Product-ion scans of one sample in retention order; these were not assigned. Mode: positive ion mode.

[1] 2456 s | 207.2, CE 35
#m/z (Th), Relative
151.0, 100
133.0, 51
145.0, 29
88.9, 24
189.1, 12
165.7, 11
106.9, 3

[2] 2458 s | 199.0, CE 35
#m/z (Th), Relative
158.0, 100
96.9, 97
82.8, 88
121.0, 62
110.9, 59
99.8, 52
107.0, 47
181.2, 47
124.9, 40
80.9, 38
68.9, 38
94.8, 37
92.9, 29
78.8, 27
114.0, 26
180.6, 23
85.8, 23
163.0, 22
66.9, 21
83.9, 19
108.9, 19
127.9, 18
95.9, 18
171.2, 17
157.1, 16
72.0, 15
142.0, 13
97.9, 13
124.0, 12
139.0, 12
112.0, 11
70.0, 10
81.9, 9
135.0, 9
138.0, 8
123.0, 8

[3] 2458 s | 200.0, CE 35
#m/z (Th), Relative
158.9, 100
182.1, 6
176.8, 3

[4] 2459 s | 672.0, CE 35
#m/z (Th), Relative
654.1, 100
585.7, 61
530.5, 52
625.7, 46
397.3, 42
636.5, 41
345.3, 40
455.5, 36
515.6, 33
336.3, 32
542.0, 32
630.8, 26
598.6, 24
617.7, 21
613.6, 16
472.2, 13
316.0, 12
219.0, 11
308.3, 11
555.3, 11
337.6, 10
396.0, 8
262.9, 7

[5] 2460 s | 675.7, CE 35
#m/z (Th), Relative
675.5, 100
540.8, 85
545.5, 59
649.6, 43
603.4, 42
331.2, 39
656.8, 36
503.6, 36
485.1, 28
527.4, 26
658.2, 26
499.4, 21
309.2, 19
290.9, 15
640.9, 13
652.6, 11
418.1, 11
647.2, 6

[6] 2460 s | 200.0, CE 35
#m/z (Th), Relative
158.8, 100
181.9, 5

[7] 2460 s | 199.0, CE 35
#m/z (Th), Relative
158.0, 100
96.9, 82
181.0, 71
82.9, 70
110.9, 66
80.9, 60
121.1, 48
68.8, 47
94.9, 46
106.9, 40
157.4, 34
92.8, 34
78.9, 30
163.0, 26
99.9, 24
113.9, 23
124.9, 23
128.0, 22
85.9, 21
135.0, 16
70.8, 14
123.1, 14
81.8, 14
171.1, 13
83.8, 13
97.9, 13
94.2, 11
121.9, 11
110.1, 10
109.0, 10
124.0, 10
85.0, 10
180.2, 10
79.9, 10
95.8, 9
136.9, 9

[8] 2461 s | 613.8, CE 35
#m/z (Th), Relative
307.3, 100
349.3, 58
306.6, 54
540.7, 52
555.3, 51
308.1, 40
355.2, 31
569.8, 28
309.4, 27
329.4, 24
305.5, 22
471.0, 22
583.8, 21
595.2, 20
515.5, 19
581.3, 19
613.7, 18
350.8, 13
397.4, 13
350.0, 13
332.3, 13
497.4, 13
611.1, 13
385.3, 12
321.1, 12
598.8, 11
517.1, 10
454.9, 10
221.0, 10
175.1, 9
223.4, 9
310.5, 8
358.0, 8
596.5, 5
237.4, 5

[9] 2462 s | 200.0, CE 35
#m/z (Th), Relative
158.9, 100
181.9, 7

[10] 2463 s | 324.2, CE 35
#m/z (Th), Relative
269.1, 100
268.1, 34
307.2, 5

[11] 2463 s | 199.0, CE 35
#m/z (Th), Relative
157.8, 100
181.1, 62
83.0, 60
96.9, 58
111.0, 55
68.9, 50
121.1, 40
80.9, 34
107.0, 33
92.9, 26
94.9, 26
100.0, 25
78.9, 20
128.0, 20
113.9, 19
96.3, 17
71.8, 16
85.8, 16
125.0, 14
156.9, 13
107.8, 12
110.0, 11
109.0, 11
156.0, 11
66.9, 11
122.0, 11
111.9, 10
141.9, 10
84.1, 10
97.9, 9
171.0, 9
76.9, 8
180.1, 8
70.9, 8
163.1, 7
82.0, 7

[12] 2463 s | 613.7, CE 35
#m/z (Th), Relative
596.5, 100
307.4, 55
305.4, 47
415.1, 39
455.2, 35
306.4, 32
349.1, 31
604.4, 24
220.4, 22
308.8, 18
577.2, 17
293.1, 15
473.6, 15
567.4, 13
592.9, 13
548.6, 13
350.4, 11
473.0, 11
298.1, 10
594.5, 9
175.1, 8
582.3, 7
595.6, 7
510.8, 7
371.3, 6
584.4, 4
525.5, 4
265.0, 3

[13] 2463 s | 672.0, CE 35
#m/z (Th), Relative
455.3, 100
654.8, 83
653.7, 76
626.1, 71
259.3, 70
309.4, 66
390.7, 64
486.0, 50
672.0, 47
513.3, 44
625.3, 43
411.1, 41
310.2, 41
514.1, 37
325.1, 35
397.2, 33
335.2, 29
543.4, 27
348.5, 24
308.7, 22
371.5, 21
409.1, 21
636.5, 20
576.0, 19
599.0, 19
415.1, 17
627.1, 12
531.3, 10
272.3, 9

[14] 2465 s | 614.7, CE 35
#m/z (Th), Relative
307.3, 100
602.2, 60
596.9, 50
381.2, 32
591.7, 27
569.0, 26
597.8, 24
614.7, 20
413.4, 20
431.3, 19
454.9, 14
519.0, 14
349.1, 13
322.9, 13
568.1, 12
573.9, 12
308.2, 11
254.5, 11
489.2, 11
588.7, 10
283.3, 10
504.9, 10
594.5, 9
279.3, 9
589.5, 9
584.8, 8
355.3, 8
350.6, 7
265.1, 6
411.1, 6
460.1, 6

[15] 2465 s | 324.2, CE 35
#m/z (Th), Relative
269.1, 100
268.1, 29
307.2, 5
213.0, 5

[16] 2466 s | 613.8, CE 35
#m/z (Th), Relative
307.3, 100
309.4, 82
596.4, 79
305.1, 73
455.0, 72
600.9, 69
415.4, 69
223.2, 63
349.3, 62
308.3, 60
567.2, 48
353.2, 44
315.1, 41
536.9, 35
355.3, 35
591.0, 33
530.1, 30
570.9, 28
219.2, 27
484.1, 24
457.7, 22
479.0, 21
510.7, 20
595.7, 20
568.2, 17
265.0, 11
578.2, 11
176.7, 9
397.6, 8
552.1, 8
306.2, 7

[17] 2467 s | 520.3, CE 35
#m/z (Th), Relative
503.3, 100

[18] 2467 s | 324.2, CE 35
#m/z (Th), Relative
269.1, 100
268.1, 30
307.1, 9
308.3, 4
213.1, 3

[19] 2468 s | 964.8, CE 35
#m/z (Th), Relative
899.9, 100
807.9, 73
836.8, 64
684.5, 59
949.5, 45
363.3, 36
666.5, 28

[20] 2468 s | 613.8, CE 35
#m/z (Th), Relative
307.4, 100
455.3, 56
568.1, 41
516.3, 30
595.3, 29
253.1, 28
572.8, 25
309.1, 22
594.2, 21
305.3, 16
452.8, 16
415.2, 15
441.4, 14
295.3, 13
596.8, 12
175.2, 11
397.0, 11
596.1, 10
281.2, 9
586.1, 8
382.2, 8
549.5, 7
569.3, 7
221.1, 7
349.3, 5
575.8, 5
532.2, 4
177.0, 4

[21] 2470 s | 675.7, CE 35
#m/z (Th), Relative
675.5, 100
456.6, 69
630.8, 59
657.1, 47
638.1, 39
265.4, 33
583.6, 28
629.8, 28
413.2, 25
337.3, 23
322.4, 19
655.2, 19
648.5, 17
629.2, 12

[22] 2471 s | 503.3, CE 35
#m/z (Th), Relative
177.0, 100
309.4, 96
221.0, 75
264.8, 63
415.2, 54
485.3, 42
239.0, 40
353.2, 31
490.2, 29
465.0, 27
175.1, 26
486.3, 26
365.3, 26
445.2, 23
286.8, 20
161.1, 18
459.0, 18
383.5, 17
439.9, 16
462.2, 15
146.7, 15
459.9, 14
409.6, 11
218.6, 10
294.2, 9
466.0, 9
474.6, 8
397.3, 7
223.3, 6
298.5, 6
471.0, 5
204.9, 5
371.2, 4

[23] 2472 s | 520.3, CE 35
#m/z (Th), Relative
503.2, 100
502.5, 7

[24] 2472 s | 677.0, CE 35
#m/z (Th), Relative
658.4, 100
650.4, 96
564.8, 47
291.1, 44
336.4, 44
483.3, 34
647.3, 31
596.2, 30
581.1, 29
668.0, 28
653.9, 27
435.0, 25
582.2, 22
617.7, 21
631.8, 19
352.4, 19
443.1, 19
617.0, 18
587.4, 18
649.6, 18
659.8, 16
593.5, 15

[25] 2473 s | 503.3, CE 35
#m/z (Th), Relative
485.2, 100
309.2, 82
459.2, 67
177.0, 57
415.2, 40
459.9, 34
221.1, 34
475.6, 20
353.2, 20
265.2, 18
457.6, 11
205.0, 11
179.2, 9
351.2, 8
397.0, 7
201.3, 6
441.3, 6
319.4, 6
371.5, 5
409.4, 5
392.9, 4
327.3, 4
401.2, 4
444.0, 4
466.3, 3
311.1, 3
486.4, 3
399.2, 3

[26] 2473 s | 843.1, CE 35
#m/z (Th), Relative
830.9, 100
802.7, 40
800.9, 23
801.7, 19
283.3, 16
547.2, 8

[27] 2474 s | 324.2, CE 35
#m/z (Th), Relative
268.1, 100
212.1, 4

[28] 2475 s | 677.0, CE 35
#m/z (Th), Relative
658.6, 100
677.4, 61
362.1, 45
619.8, 38
409.0, 34
460.6, 23
569.6, 20
631.7, 14
234.3, 9

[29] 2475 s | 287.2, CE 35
#m/z (Th), Relative
269.2, 100
246.0, 35
222.8, 23
199.1, 23
124.7, 17
149.0, 16
225.0, 16
245.1, 14
187.1, 13
163.0, 13
229.1, 13
241.1, 12
108.8, 11
213.2, 11
191.0, 10
243.0, 10
259.2, 10
119.1, 8
174.8, 8
106.9, 8
177.0, 8
277.8, 7
270.8, 7
205.1, 7
202.7, 6
255.1, 6
158.9, 6
117.0, 6
145.0, 6
251.1, 5
242.1, 5
231.2, 5
227.1, 4
135.2, 4
257.1, 4
165.1, 4

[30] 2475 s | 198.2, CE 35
#m/z (Th), Relative
82.9, 100
96.8, 97
106.9, 60
80.9, 47
94.9, 45
121.0, 44
110.9, 40
68.9, 40
92.9, 38
99.9, 36
113.9, 29
66.9, 26
128.1, 26
85.9, 23
124.9, 21
156.0, 21
180.1, 20
135.0, 18
78.8, 18
163.1, 17
71.9, 15
85.0, 14
70.9, 12
139.1, 11
156.9, 11
104.9, 10
109.0, 10
142.0, 9
106.3, 8
123.0, 7
181.0, 6
95.8, 5
124.0, 5
198.2, 4
138.0, 4
70.1, 4

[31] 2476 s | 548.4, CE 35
#m/z (Th), Relative
503.2, 100
530.3, 19
309.2, 8
263.0, 6
531.0, 5
397.0, 5
310.3, 5
315.5, 4
297.3, 4
220.8, 4
459.1, 3

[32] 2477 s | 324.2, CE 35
#m/z (Th), Relative
268.1, 100
212.0, 4

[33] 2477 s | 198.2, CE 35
#m/z (Th), Relative
96.9, 100
82.9, 95
121.0, 63
106.9, 60
94.9, 57
68.9, 52
92.9, 45
80.8, 41
113.9, 35
128.0, 35
111.0, 34
100.0, 32
180.0, 28
163.1, 27
85.9, 21
71.9, 18
70.9, 17
135.0, 15
78.9, 14
125.0, 13
123.0, 13
66.8, 11
109.0, 11
156.0, 10
95.9, 9
181.0, 8
124.1, 8
90.9, 7
139.0, 7
105.0, 6
110.0, 6
156.8, 6
142.1, 5
152.0, 5
105.9, 5
69.9, 4

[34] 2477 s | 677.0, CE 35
#m/z (Th), Relative
631.2, 100
635.6, 98
641.3, 85
584.5, 82
513.4, 80
365.1, 65
658.4, 63
567.2, 63
589.0, 53
609.4, 48
633.3, 46
677.4, 42
613.7, 40
649.9, 37
259.3, 32
315.3, 31
616.3, 29
615.1, 29
657.0, 23
622.9, 19
572.7, 19
619.3, 18
632.0, 17
375.3, 16
374.4, 13

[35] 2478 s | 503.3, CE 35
#m/z (Th), Relative
309.3, 100
484.7, 50
485.3, 32
265.1, 31
176.9, 27
353.1, 27
220.9, 21
239.2, 21
461.1, 18
415.2, 16
223.0, 14
371.4, 13
281.3, 13
459.3, 11
283.0, 10
368.3, 9
178.0, 9
298.8, 7
397.2, 7
488.0, 6
290.1, 5
403.3, 5
486.0, 5
173.0, 5
458.2, 4
264.0, 3
252.3, 3

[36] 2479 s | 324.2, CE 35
#m/z (Th), Relative
268.1, 100
212.1, 3

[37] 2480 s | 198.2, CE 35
#m/z (Th), Relative
82.9, 100
96.8, 88
107.0, 51
68.9, 49
121.0, 48
94.8, 45
80.9, 43
92.9, 34
114.0, 28
99.9, 27
110.9, 27
128.1, 22
125.0, 21
78.9, 18
85.9, 15
180.1, 15
71.9, 14
135.0, 14
163.1, 13
66.8, 13
108.9, 11
123.9, 10
70.8, 9
139.0, 9
142.1, 8
181.0, 8
156.1, 7
109.9, 6
104.9, 5
156.9, 5
85.0, 5
99.0, 4
136.8, 4
105.8, 3
138.0, 3

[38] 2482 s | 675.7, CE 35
#m/z (Th), Relative
653.7, 100
657.5, 95
659.4, 51
675.7, 43
423.3, 36
630.3, 36
647.4, 30
660.1, 27
426.3, 18
658.6, 17
439.0, 17
615.6, 14
668.6, 13
548.1, 13

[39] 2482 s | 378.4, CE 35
#m/z (Th), Relative
333.1, 100
360.8, 33
297.1, 14
315.1, 11
359.6, 5
331.7, 5
337.0, 5
193.0, 5
308.4, 5
145.0, 3
307.2, 3

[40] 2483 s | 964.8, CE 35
#m/z (Th), Relative
965.1, 100
650.4, 84
396.4, 78
936.4, 45
712.2, 39
947.2, 34

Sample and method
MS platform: LTQ-FT (Thermo Fisher Scientific)
This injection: blank or medium control
Title: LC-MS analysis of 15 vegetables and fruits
